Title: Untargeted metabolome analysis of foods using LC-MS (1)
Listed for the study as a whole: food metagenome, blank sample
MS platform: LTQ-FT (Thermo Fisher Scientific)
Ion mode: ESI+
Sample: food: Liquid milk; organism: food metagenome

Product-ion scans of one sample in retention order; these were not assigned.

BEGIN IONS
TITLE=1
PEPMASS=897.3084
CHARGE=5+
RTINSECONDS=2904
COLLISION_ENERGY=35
1991.8622 6
1983.4490 6
1980.0505 5
1924.3201 6
1248.0068 5
1195.9845 6
1130.6442 10
1111.8569 9
1092.7980 6
1092.1451 6
1073.9749 4
1064.2446 32
1011.5811 13
1008.8939 9
1008.2522 5
965.6833 7
941.3713 6
922.8660 10
874.2316 100
868.4695 20
830.7779 7
END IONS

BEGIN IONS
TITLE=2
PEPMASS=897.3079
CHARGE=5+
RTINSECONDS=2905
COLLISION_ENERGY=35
1995.8737 6
1994.1700 10
1985.0194 10
1974.9139 5
1247.8781 10
1195.8782 5
1130.4364 16
1111.4642 11
1092.1157 17
1073.6450 9
1063.9318 40
1011.2425 9
1008.5353 14
965.3594 5
940.9620 6
936.3248 5
922.5718 9
882.5994 6
874.9381 7
873.8777 100
868.2849 27
830.5403 7
END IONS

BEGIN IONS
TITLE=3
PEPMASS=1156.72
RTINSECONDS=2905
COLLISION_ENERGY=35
1141.2291 98
1139.5815 11
1138.6533 41
1129.6958 8
1122.7130 17
1118.7107 97
1106.7596 100
1069.7715 11
1051.2365 17
1047.7108 35
1009.5354 13
999.1486 51
974.5608 38
777.0400 10
745.9690 19
646.3578 8
634.5734 19
584.5425 20
535.4344 12
410.7216 14
END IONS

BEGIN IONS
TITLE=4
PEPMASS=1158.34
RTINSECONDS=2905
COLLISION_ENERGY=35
1144.0988 17
1140.2640 100
1130.6742 41
1105.3949 12
1101.3257 9
1096.6864 47
1076.4899 19
1046.5280 27
1028.4253 15
1013.2246 10
986.3853 22
985.5654 15
983.9487 43
809.6199 10
794.5450 20
779.6744 15
717.0939 30
698.2291 13
681.2320 16
673.6089 15
585.3921 9
536.6951 19
END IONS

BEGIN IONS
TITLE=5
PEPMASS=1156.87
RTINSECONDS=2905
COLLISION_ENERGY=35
1138.8285 42
1136.9620 9
1136.2397 72
1126.9504 100
1121.6648 28
1112.4688 7
1105.7642 17
1078.4434 8
1059.3074 72
934.7229 13
921.7512 12
847.5897 9
811.8327 12
722.6061 11
643.0535 22
614.4590 12
497.3660 7
463.8945 9
459.4318 6
END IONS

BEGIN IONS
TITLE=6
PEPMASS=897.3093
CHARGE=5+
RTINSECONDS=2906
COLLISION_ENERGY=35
1998.3201 38
1995.1038 19
1993.6702 10
1985.5909 82
1984.4818 6
1974.7469 14
1971.1262 8
1964.2844 7
1954.1967 13
1952.8083 22
1951.2550 6
1947.2238 8
1944.5416 8
1943.1576 11
1939.6378 12
1938.3762 18
1935.0125 100
1933.4563 5
1928.8440 5
1907.7140 27
1807.7811 9
881.7433 6
END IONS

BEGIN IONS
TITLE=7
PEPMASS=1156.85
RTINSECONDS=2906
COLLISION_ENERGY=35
1142.0566 19
1141.3683 100
1138.0249 20
1133.7584 78
1128.0739 38
1103.0712 67
1037.6045 29
1025.3655 30
1011.7777 19
1010.5643 32
962.5292 21
943.1423 66
882.5178 20
794.1052 17
771.1334 17
758.4560 9
726.4809 52
716.3469 51
579.2137 23
555.5100 14
542.4161 46
497.7843 58
END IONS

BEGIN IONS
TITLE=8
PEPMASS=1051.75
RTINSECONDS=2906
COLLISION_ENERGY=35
1037.3804 13
1035.7218 33
1034.6387 79
1033.5443 6
1023.5394 24
1021.5129 22
1017.7610 17
1016.6895 30
1015.0638 17
1000.4089 100
983.8163 50
921.7214 14
894.1177 9
851.8297 43
831.5980 28
766.0141 11
749.7158 18
727.6753 20
701.3170 9
623.3123 9
560.5221 19
445.9049 12
END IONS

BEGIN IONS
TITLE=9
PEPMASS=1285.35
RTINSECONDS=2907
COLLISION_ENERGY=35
1268.4031 86
1263.5857 31
1260.8889 85
1259.0033 100
1257.7861 81
1256.7495 93
1255.2867 34
1243.1307 61
1232.5605 30
1206.6709 32
1203.9308 47
1155.0518 22
1153.8289 20
1152.5454 19
1151.9104 27
1140.0261 21
1070.3276 40
967.6392 17
910.5935 17
900.0242 17
829.4077 28
694.9136 22
END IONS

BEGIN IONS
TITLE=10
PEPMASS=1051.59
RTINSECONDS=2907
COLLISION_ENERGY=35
1038.9087 100
1034.2767 40
1033.5400 80
1028.1985 40
1023.6267 10
1017.6180 28
1016.5577 34
1008.3030 67
909.5645 21
906.5194 23
905.4238 13
904.0150 69
826.3214 39
807.3359 89
782.3427 40
776.9989 43
741.5587 15
644.0195 9
584.2709 10
573.4442 10
538.7021 36
END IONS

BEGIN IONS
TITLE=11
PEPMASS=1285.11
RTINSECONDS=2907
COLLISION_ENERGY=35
1265.0865 57
1261.7319 27
1260.1626 32
1258.9272 76
1256.7527 100
1255.6899 49
1253.3484 31
1242.6840 21
1238.8342 78
1231.9344 22
1231.0005 33
1220.0898 31
1203.8384 20
1200.4972 19
1196.7844 23
1157.9697 29
1153.4382 35
1151.9464 33
1145.5988 26
1143.9540 33
1135.2642 23
1094.8654 18
END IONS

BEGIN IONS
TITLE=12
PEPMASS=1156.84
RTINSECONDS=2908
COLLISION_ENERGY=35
1140.0227 14
1139.4110 26
1136.8218 20
1124.1331 100
1120.7749 11
1117.2788 17
1057.8945 5
1038.7859 8
1010.3956 9
1009.6953 7
1003.6313 10
998.5424 7
931.4922 9
818.3018 14
768.0989 5
731.7457 5
724.3641 9
666.8820 6
622.2572 24
541.4379 10
410.2429 10
379.1842 22
END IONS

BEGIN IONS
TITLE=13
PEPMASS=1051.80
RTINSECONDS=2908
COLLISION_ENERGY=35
1036.3643 37
1035.0065 11
1033.3579 32
1020.6976 14
1018.5476 29
1005.0446 100
994.3926 27
992.6643 20
986.8892 85
976.0857 11
970.7274 41
921.6119 43
905.6552 37
893.5353 21
876.7886 28
801.4730 21
786.2836 18
720.8421 36
648.6294 23
579.2056 25
571.6744 16
415.4785 36
END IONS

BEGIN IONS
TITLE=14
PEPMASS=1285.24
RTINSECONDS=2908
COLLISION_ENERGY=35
1268.0771 16
1264.6320 17
1263.4365 24
1262.6934 14
1261.1873 35
1258.9468 100
1257.7062 37
1256.0914 37
1245.1144 15
1237.4185 23
1234.3622 35
1232.3286 18
1221.6946 17
1202.5974 14
1201.5610 19
1172.4277 14
1162.0784 16
1158.4651 13
1153.8947 22
1152.8341 19
1151.7390 23
989.0048 18
END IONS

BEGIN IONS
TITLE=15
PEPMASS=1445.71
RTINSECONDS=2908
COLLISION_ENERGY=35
1428.4232 84
1427.6075 26
1426.9475 73
1418.1460 25
1417.0240 100
1415.3873 56
1390.9471 27
1388.9346 62
1384.8179 54
1382.6893 27
1361.4764 22
1330.1562 39
1289.2551 62
1252.1003 30
1239.3276 23
1237.4886 27
1202.3278 21
1075.9788 20
1055.9969 20
1034.5142 27
1033.2543 30
538.0001 19
END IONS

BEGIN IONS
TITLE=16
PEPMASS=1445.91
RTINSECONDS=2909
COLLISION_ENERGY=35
1434.3005 45
1418.0281 37
1417.3806 51
1407.8110 90
1390.5667 24
1388.8086 81
1362.1027 35
1357.8003 56
1356.2172 52
1314.4631 23
1309.8864 49
1289.3914 31
1287.9083 100
1238.5367 47
1231.3027 71
1190.9495 60
1180.6951 23
1163.4910 55
1152.0896 40
1122.6062 26
1087.3291 78
785.3934 27
END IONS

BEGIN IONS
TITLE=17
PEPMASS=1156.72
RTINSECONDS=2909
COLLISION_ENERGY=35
1138.7448 87
1090.9830 100
1074.2557 86
1058.0557 7
1016.2747 36
1001.8218 18
937.7231 29
930.1586 32
905.3694 29
870.0625 18
861.6823 20
809.5734 38
691.6781 18
643.9113 12
497.2555 11
END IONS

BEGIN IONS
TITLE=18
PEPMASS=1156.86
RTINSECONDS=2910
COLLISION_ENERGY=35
1139.8931 10
1072.4661 35
1007.7689 25
984.7451 100
945.8042 80
912.6459 24
904.6631 58
864.7972 28
742.2084 16
716.6098 34
693.7399 50
611.0547 18
594.3761 17
548.2070 20
489.5164 44
421.9460 35
END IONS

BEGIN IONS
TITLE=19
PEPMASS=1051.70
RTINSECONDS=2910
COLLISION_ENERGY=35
1037.2043 97
1034.0386 17
1023.6670 84
1017.4351 52
1015.7557 49
1014.5845 93
979.6575 40
952.7859 26
939.7174 51
904.8578 56
855.6281 47
841.3892 65
823.5814 28
822.9276 21
818.3905 43
742.2499 100
711.4423 70
625.1672 29
564.5735 26
491.5964 19
END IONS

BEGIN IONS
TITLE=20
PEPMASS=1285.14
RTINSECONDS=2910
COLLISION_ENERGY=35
1267.1024 30
1265.9639 10
1261.3508 56
1260.6439 34
1259.0468 100
1257.8823 31
1256.6708 25
1242.7037 15
1240.6802 11
1232.2026 16
1230.7778 11
1229.6183 11
1228.5862 20
1226.2627 29
1200.6494 12
1162.1598 14
1152.8344 15
1151.6587 15
1134.0563 11
1095.7122 12
1094.5658 12
937.7866 10
END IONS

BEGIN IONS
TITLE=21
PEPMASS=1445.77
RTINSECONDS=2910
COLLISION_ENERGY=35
1427.8433 90
1420.4266 33
1418.4252 58
1416.3024 27
1415.2094 80
1406.9961 97
1391.8799 73
1383.8018 94
1346.4178 34
1336.2363 49
1326.5714 25
1303.3507 31
1295.8820 82
1291.7834 57
1289.3799 100
1279.7188 68
1264.2009 29
1239.3058 28
1235.0042 55
1192.2686 24
1153.9954 51
952.5442 45
END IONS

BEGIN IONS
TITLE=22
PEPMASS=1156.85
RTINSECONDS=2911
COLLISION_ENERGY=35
1143.0319 7
1134.1410 25
1110.8348 57
1106.3226 100
1065.8896 41
1054.9025 14
1046.9536 30
1002.3711 77
993.9066 8
927.9540 23
741.6777 18
669.4315 25
628.6102 16
614.6387 16
576.9612 14
556.3915 31
508.1933 6
456.3131 24
410.4773 29
END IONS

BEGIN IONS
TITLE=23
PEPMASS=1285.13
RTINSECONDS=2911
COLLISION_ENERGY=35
1270.1130 13
1267.6521 26
1265.5236 14
1263.2139 35
1262.4651 25
1261.1683 100
1259.9861 16
1259.3037 13
1258.5146 30
1257.1445 47
1256.3713 92
1250.9890 38
1245.4307 15
1242.5691 27
1238.8009 29
1190.9913 18
1161.6438 13
1152.7230 32
1151.8049 18
1071.2161 14
1038.0223 13
898.7354 18
END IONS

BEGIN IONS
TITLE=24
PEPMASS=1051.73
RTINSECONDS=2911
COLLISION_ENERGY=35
1035.2924 100
1034.4192 60
1023.6194 19
1011.2516 24
1007.6404 15
1006.6212 61
981.7605 18
972.8059 28
960.7242 32
939.5956 28
929.3469 41
904.6934 20
898.6897 19
851.4565 15
788.6686 18
785.9395 16
744.6118 14
680.5924 31
666.5562 12
625.3303 24
536.5669 14
458.3515 13
END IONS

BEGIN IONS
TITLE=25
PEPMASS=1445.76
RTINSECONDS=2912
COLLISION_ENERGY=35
1427.7886 48
1426.7018 50
1423.3378 69
1421.2985 78
1420.3954 45
1417.2394 44
1416.1000 78
1415.2446 82
1412.0770 61
1407.1826 49
1401.6818 43
1387.4681 46
1382.4272 53
1308.2168 51
1288.6265 35
1285.8243 100
1238.8218 88
1235.7351 47
1225.0471 37
1188.5374 33
1046.8726 66
1004.9637 57
END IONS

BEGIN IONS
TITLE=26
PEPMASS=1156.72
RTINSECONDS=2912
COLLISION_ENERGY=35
1142.7200 21
1138.8987 100
1138.1493 47
1120.2499 26
1109.3969 40
1056.7726 32
1055.5306 32
1039.6692 75
1028.7319 38
1010.5864 25
1009.4026 14
1000.5740 35
905.5781 16
883.9811 19
883.1421 25
881.0210 32
752.3941 29
719.4260 21
670.5253 23
627.2283 29
600.3871 13
579.5553 22
END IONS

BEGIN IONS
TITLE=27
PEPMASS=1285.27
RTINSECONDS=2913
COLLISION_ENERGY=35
1267.1838 36
1263.1432 30
1261.4283 36
1259.1255 100
1257.9064 30
1256.6471 77
1254.8195 65
1252.4236 23
1251.5056 38
1245.5464 20
1244.7070 21
1243.7327 27
1238.3909 40
1233.7881 16
1202.5874 23
1200.7483 20
1175.8011 22
1157.9348 21
1153.0651 20
1151.6729 25
1094.8386 20
1020.3170 21
END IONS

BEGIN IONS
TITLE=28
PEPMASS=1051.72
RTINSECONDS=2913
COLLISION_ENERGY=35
1035.8157 17
1033.5483 43
1017.6750 13
1014.4368 100
1010.5424 9
987.1112 20
982.0647 25
967.5925 30
938.4005 23
934.5151 9
920.7196 18
848.1747 67
826.6381 24
823.7107 8
785.3757 38
775.6866 29
666.6834 12
654.3557 52
640.2012 23
635.0635 10
618.6364 41
552.3181 24
END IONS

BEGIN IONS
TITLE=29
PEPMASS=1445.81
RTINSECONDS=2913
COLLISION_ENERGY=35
1427.8127 36
1426.8922 27
1422.8702 34
1422.2313 42
1416.4948 98
1415.8074 100
1406.5051 27
1405.7402 28
1397.8461 30
1384.6833 69
1372.9882 29
1346.9430 51
1319.7968 53
1309.0642 36
1291.0189 57
1241.4719 34
1239.4916 40
1238.4098 53
1211.0068 37
1203.5879 47
1158.6067 37
1071.5543 35
END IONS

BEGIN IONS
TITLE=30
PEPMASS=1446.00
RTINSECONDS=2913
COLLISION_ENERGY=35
1424.6288 30
1416.5300 100
1409.6792 44
1386.9342 47
1346.8646 8
1330.4824 9
1287.5969 41
1270.2013 13
1255.5935 15
1238.0020 17
1179.0197 24
1151.7710 45
1133.8055 8
1112.4354 10
1095.8308 38
1094.7681 7
1057.7782 20
1017.9603 9
1003.6121 15
859.3947 9
793.1852 12
518.5410 12
END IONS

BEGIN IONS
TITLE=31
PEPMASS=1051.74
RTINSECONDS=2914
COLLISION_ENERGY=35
1033.8407 73
1023.7986 34
1014.0917 85
982.2302 42
943.5647 77
939.8197 33
901.6915 100
898.8292 22
888.3595 21
855.5494 26
850.4648 38
847.6317 39
735.3356 59
684.5436 32
683.6240 23
572.2274 47
536.4597 83
379.1471 79
END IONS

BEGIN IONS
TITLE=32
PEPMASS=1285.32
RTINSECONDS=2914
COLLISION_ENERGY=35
1264.8853 17
1261.0973 100
1259.0427 67
1258.0786 89
1247.0823 42
1245.1018 27
1242.7190 57
1239.0664 23
1237.0999 57
1232.6787 18
1231.9182 44
1231.1774 25
1201.5665 19
1200.3909 39
1196.7551 32
1181.3693 21
1148.0432 20
1131.4529 20
1041.2754 18
1040.0726 19
999.1149 18
898.8523 21
END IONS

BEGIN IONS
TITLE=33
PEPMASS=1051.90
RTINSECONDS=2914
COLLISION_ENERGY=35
1036.5950 100
1035.7356 30
1034.1478 52
1029.3197 53
1016.8723 60
939.6484 40
904.5741 27
899.5875 37
893.9315 12
876.7406 30
808.6683 9
806.5619 24
787.6476 34
723.2649 13
711.7252 25
677.0416 23
595.6982 18
578.3792 31
467.2462 13
416.1168 20
413.3055 23
308.2682 15
END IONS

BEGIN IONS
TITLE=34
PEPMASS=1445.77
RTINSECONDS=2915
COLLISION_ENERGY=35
1425.9244 54
1420.7963 76
1416.1655 55
1411.8341 52
1408.8333 52
1406.7561 100
1399.6442 65
1387.8335 93
1367.8002 77
1362.5183 49
1309.2679 49
1302.2524 62
1301.1938 53
1298.1929 52
1290.3057 57
1289.0327 60
1288.2709 99
1284.0524 51
1281.6619 48
1239.2140 48
1234.3081 53
1212.9069 59
END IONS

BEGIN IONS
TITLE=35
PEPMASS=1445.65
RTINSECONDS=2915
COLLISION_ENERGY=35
1427.6057 65
1426.7963 48
1419.8453 69
1416.0492 26
1413.9640 22
1412.4934 36
1409.0978 19
1407.3590 41
1380.9995 34
1379.3341 27
1369.5449 17
1336.3550 18
1308.5798 28
1290.6599 26
1289.3468 28
1288.5016 100
1284.0422 26
1248.3268 26
1238.7671 35
1167.7529 31
1055.6110 19
1002.9547 23
END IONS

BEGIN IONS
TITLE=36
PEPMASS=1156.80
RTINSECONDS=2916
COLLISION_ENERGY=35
1139.7454 47
1138.7765 72
1136.6045 100
1092.1765 9
1027.4919 56
995.6099 56
978.6494 21
969.3131 38
965.5802 30
895.4521 7
863.8734 12
856.3743 11
815.4934 33
713.7593 14
696.3453 23
628.4664 7
615.4442 8
558.5222 13
546.6037 15
498.3899 22
END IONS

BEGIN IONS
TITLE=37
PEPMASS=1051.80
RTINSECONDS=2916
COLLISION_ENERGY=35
1034.3867 43
1024.8142 17
1018.0344 21
999.3406 15
939.4260 100
937.9785 90
910.4163 17
906.6848 49
893.6359 40
877.6851 9
869.4346 16
848.5355 10
823.4397 8
685.3993 5
672.3854 36
632.3905 28
631.5343 7
539.1135 29
500.0846 20
331.0506 19
END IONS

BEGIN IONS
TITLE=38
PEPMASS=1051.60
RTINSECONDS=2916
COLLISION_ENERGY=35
1036.2606 85
1035.6062 48
1034.7441 51
1033.7708 50
1017.4192 26
1016.1152 23
1008.4171 70
990.3806 100
952.6641 44
938.6827 95
924.0231 90
888.4923 41
854.3564 86
824.6251 56
782.8374 84
780.3667 32
688.5551 30
677.0801 23
671.4573 87
642.5798 41
474.3469 27
457.9148 35
END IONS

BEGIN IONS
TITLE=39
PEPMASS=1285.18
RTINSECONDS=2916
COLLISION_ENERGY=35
1264.9320 25
1264.0676 30
1263.0632 50
1261.6387 60
1260.4988 25
1259.2814 100
1258.3986 47
1257.5446 40
1256.7170 93
1255.8413 53
1253.9786 41
1243.6255 43
1232.0326 37
1231.2236 38
1203.5664 23
1201.4602 24
1200.7081 38
1162.3049 28
1153.5593 25
1152.6936 24
1151.8557 36
1094.8442 22
END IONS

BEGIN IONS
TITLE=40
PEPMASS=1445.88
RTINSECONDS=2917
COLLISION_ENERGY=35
1426.4691 63
1425.8676 100
1415.8680 53
1413.0809 41
1406.9495 10
1395.4187 38
1388.6857 28
1381.7078 83
1372.6262 46
1327.8982 44
1289.4673 30
1264.0354 17
1239.5027 27
1236.1792 61
1226.8601 10
1207.0564 47
1202.0764 43
1177.5933 50
1147.7695 15
864.9294 15
739.8458 54
639.0660 10
END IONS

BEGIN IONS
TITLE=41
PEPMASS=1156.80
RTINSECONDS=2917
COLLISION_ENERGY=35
1135.6033 30
1128.6440 54
1113.0408 66
1095.8763 36
1090.0195 89
1080.4266 97
1053.7937 52
1018.6626 100
1011.5608 30
1010.4091 51
989.4675 63
984.1267 83
909.7874 41
907.6154 39
810.6543 27
799.2703 31
793.0126 25
743.1146 27
714.5844 25
702.2241 41
475.5702 48
400.8312 32
END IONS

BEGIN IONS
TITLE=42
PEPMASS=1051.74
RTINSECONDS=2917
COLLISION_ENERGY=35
1035.4741 15
1034.8572 13
1033.7368 100
1029.0759 17
995.1075 11
990.4177 9
981.9073 19
978.1693 32
972.4318 22
968.6128 12
943.9830 31
855.6492 11
840.4210 28
838.3892 25
822.5725 8
809.6615 16
770.3062 16
736.5238 15
693.6798 23
657.5268 18
532.1724 13
438.3876 11
END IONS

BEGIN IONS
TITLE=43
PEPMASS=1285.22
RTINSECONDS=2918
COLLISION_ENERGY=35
1267.1174 46
1261.2485 27
1260.2761 25
1259.0607 68
1257.9552 100
1256.5746 92
1255.8463 33
1250.2026 29
1249.0658 29
1243.6857 37
1241.9471 27
1236.5344 25
1232.5175 68
1228.7839 37
1201.7743 30
1154.9475 29
1152.0370 30
1139.3760 29
1027.8224 27
1023.9507 24
1014.2843 23
977.5148 25
END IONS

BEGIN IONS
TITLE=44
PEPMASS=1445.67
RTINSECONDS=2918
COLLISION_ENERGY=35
1426.9984 51
1425.6404 58
1423.1954 25
1416.6986 50
1415.7217 39
1411.4255 56
1407.7845 22
1406.8785 39
1389.4363 21
1382.2698 18
1378.9109 29
1344.0453 18
1309.2725 29
1302.6205 23
1291.9784 28
1288.5835 100
1283.1232 18
1282.4053 24
1277.1729 18
1238.4858 64
1236.5144 18
1185.0991 19
END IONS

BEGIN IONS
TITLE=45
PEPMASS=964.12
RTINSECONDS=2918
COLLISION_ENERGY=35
945.4485 42
944.4727 23
943.6101 100
942.6292 52
941.9459 46
939.6701 59
937.7350 83
924.7048 18
922.4673 30
918.7371 42
917.9037 22
907.1640 24
899.9362 36
895.9169 18
875.6956 66
856.7449 23
853.6534 20
830.0345 28
807.1309 27
742.3985 23
731.7057 27
601.5292 29
END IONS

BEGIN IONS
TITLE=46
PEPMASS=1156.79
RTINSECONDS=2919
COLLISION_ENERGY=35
1142.0032 64
1138.2290 35
1133.9475 100
1121.4584 40
1100.5879 43
1058.0193 53
1055.5321 29
1021.7971 31
1009.8491 26
983.4043 77
941.7142 68
746.4016 17
745.7417 47
742.8812 26
736.4332 13
637.5129 28
620.0859 82
548.0037 23
523.2673 66
468.4548 61
425.2170 18
339.4204 21
END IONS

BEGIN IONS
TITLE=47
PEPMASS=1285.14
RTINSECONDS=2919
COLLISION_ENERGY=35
1267.3729 18
1266.6863 30
1263.3384 14
1261.2325 100
1260.4995 14
1259.4692 24
1258.7858 96
1257.5342 75
1256.5486 34
1254.1375 13
1244.9065 14
1238.7997 21
1231.6678 19
1230.9801 23
1229.1079 19
1226.9955 17
1222.0498 14
1205.9707 18
1152.7200 29
1151.7312 14
1095.0448 14
829.5984 13
END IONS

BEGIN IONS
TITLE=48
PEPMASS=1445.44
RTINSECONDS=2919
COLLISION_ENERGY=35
1427.9489 20
1426.1813 68
1425.3116 65
1422.7545 59
1419.8761 44
1416.8860 39
1415.9822 35
1414.0245 21
1406.8809 21
1383.9331 31
1380.8452 31
1372.0964 32
1370.0237 23
1341.0117 24
1335.5265 26
1300.0632 27
1288.7903 100
1238.8726 43
1236.9508 39
1236.0510 27
1231.2732 38
1153.1812 32
END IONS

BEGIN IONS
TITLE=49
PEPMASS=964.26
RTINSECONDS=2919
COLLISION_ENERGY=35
948.6514 95
946.8900 30
945.8928 45
945.1343 33
943.8086 100
942.8621 68
942.1970 35
941.0726 46
937.9094 45
932.8792 28
930.5386 35
929.0020 32
908.6857 29
905.2847 35
903.0794 27
900.0623 29
899.1457 27
881.4686 32
856.5839 29
844.3955 31
830.2491 27
714.3503 29
END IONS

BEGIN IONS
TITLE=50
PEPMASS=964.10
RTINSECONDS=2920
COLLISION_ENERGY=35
948.2609 60
947.3594 95
945.5352 100
943.9951 49
943.2571 63
942.4622 31
941.7425 67
940.5488 35
939.4022 55
930.9636 61
925.6834 33
919.0118 51
916.0207 24
910.1171 49
909.1029 42
907.5278 44
900.1158 45
875.7763 30
850.0897 27
823.3654 26
610.9183 30
601.2122 26
END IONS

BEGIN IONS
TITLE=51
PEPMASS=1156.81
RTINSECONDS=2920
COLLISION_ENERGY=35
1141.0144 99
1138.4910 26
1133.3364 18
1132.3153 44
1121.6912 100
1117.7831 38
1100.8123 14
1047.6416 35
1038.4325 17
1022.4993 20
983.6154 15
945.1365 25
931.0007 48
930.2509 30
902.7334 33
827.6742 39
778.0489 19
730.6161 15
714.1466 14
668.4981 15
600.2640 15
393.4296 18
END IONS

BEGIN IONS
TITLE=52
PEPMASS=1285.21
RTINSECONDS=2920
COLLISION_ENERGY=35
1264.4568 19
1263.3651 23
1261.9993 13
1260.9584 100
1258.8115 52
1257.6719 14
1256.6584 73
1255.8906 45
1254.8462 24
1251.3228 15
1250.4482 13
1246.1960 22
1238.0730 47
1234.3032 20
1204.0007 19
1201.6194 17
1200.7357 18
1162.3472 14
1161.1814 11
1151.5293 27
1097.3195 13
1019.3435 13
END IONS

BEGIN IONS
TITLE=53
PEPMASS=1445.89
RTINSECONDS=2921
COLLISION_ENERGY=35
1427.3759 46
1416.8583 21
1415.9003 20
1405.6993 21
1378.0658 77
1326.6536 27
1309.6068 23
1308.9116 28
1289.1233 100
1284.3890 13
1281.9927 17
1238.3457 68
1222.9973 32
1213.7042 31
1148.3191 12
1139.6239 15
1122.5520 13
1097.4485 29
1069.8215 16
942.7128 24
720.4803 25
592.9946 28
END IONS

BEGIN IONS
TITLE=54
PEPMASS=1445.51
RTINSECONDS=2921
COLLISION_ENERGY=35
1428.6495 60
1427.6372 23
1426.5011 87
1425.7596 60
1422.0791 37
1421.0529 32
1418.4241 29
1416.7632 100
1407.7395 61
1405.6196 36
1361.8406 21
1334.5347 24
1315.9678 44
1289.2842 57
1284.8066 23
1282.0955 53
1254.2363 28
1231.1133 36
1226.6112 20
1205.6494 35
1133.1604 29
755.7166 23
END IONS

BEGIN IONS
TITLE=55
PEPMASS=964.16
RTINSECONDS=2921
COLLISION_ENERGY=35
949.1475 33
947.2021 31
945.5269 66
944.1411 64
943.3232 56
942.1607 100
940.8314 45
932.5707 27
929.8397 69
922.9168 28
921.7227 92
903.4763 27
898.7444 23
895.4055 23
883.6679 40
865.3987 23
862.2144 33
827.6562 53
698.7951 22
632.9299 23
601.2365 39
567.1408 26
END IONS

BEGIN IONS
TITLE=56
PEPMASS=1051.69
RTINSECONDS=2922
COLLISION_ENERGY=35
1030.1637 100
1015.2371 21
1012.9712 53
1005.6342 27
999.5350 84
982.2917 32
981.5413 43
969.9734 19
954.8462 55
942.7767 22
936.4465 25
918.2792 20
904.6001 18
889.9458 58
887.6813 28
848.0300 33
770.5536 21
701.3090 26
665.4183 57
581.2544 19
578.4009 28
323.0452 20
END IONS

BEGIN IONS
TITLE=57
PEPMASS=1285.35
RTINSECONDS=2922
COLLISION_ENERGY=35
1269.7424 33
1267.1256 42
1263.9495 22
1259.0078 41
1256.4677 100
1245.8696 18
1242.1256 25
1239.4838 13
1238.1907 35
1234.6313 22
1229.0750 30
1216.1592 20
1215.3583 37
1210.1045 23
1194.0093 27
1180.9791 13
1153.9113 18
1152.8790 18
1094.7715 13
1060.5765 18
875.7001 15
714.2098 16
END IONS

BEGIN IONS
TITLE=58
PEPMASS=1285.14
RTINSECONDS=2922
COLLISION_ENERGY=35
1267.1812 27
1263.2020 17
1261.3232 94
1260.5669 37
1259.0985 56
1257.7400 100
1256.7520 51
1255.7100 38
1235.9971 18
1231.1941 36
1229.5756 23
1215.0947 23
1203.7845 19
1202.5575 14
1201.7197 17
1200.7374 16
1195.5533 13
1183.7085 14
1169.0093 18
1152.8287 42
1151.9045 27
898.7574 15
END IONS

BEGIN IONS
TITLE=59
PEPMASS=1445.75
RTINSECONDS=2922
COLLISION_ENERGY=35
1426.9147 55
1426.1356 59
1420.7313 93
1417.8153 75
1416.1061 44
1415.1742 43
1413.3625 79
1412.2714 69
1407.3864 44
1406.6885 70
1398.0763 38
1387.4352 89
1381.4456 43
1365.9622 49
1307.8867 37
1289.5607 47
1288.5486 100
1243.8153 61
1238.5725 44
1198.8162 35
1194.0007 51
1097.2893 64
END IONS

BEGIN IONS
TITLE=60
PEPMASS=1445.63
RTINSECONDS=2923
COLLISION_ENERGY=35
1427.4290 68
1425.9686 71
1420.8617 30
1416.2926 26
1414.9364 100
1407.2637 40
1406.2050 56
1382.9994 33
1326.8026 27
1309.4612 40
1289.7363 35
1288.8232 41
1287.9036 44
1285.0094 60
1283.9355 34
1281.4041 25
1245.2690 30
1238.8718 36
1213.3610 25
1203.5862 28
1162.4590 32
1051.9922 25
END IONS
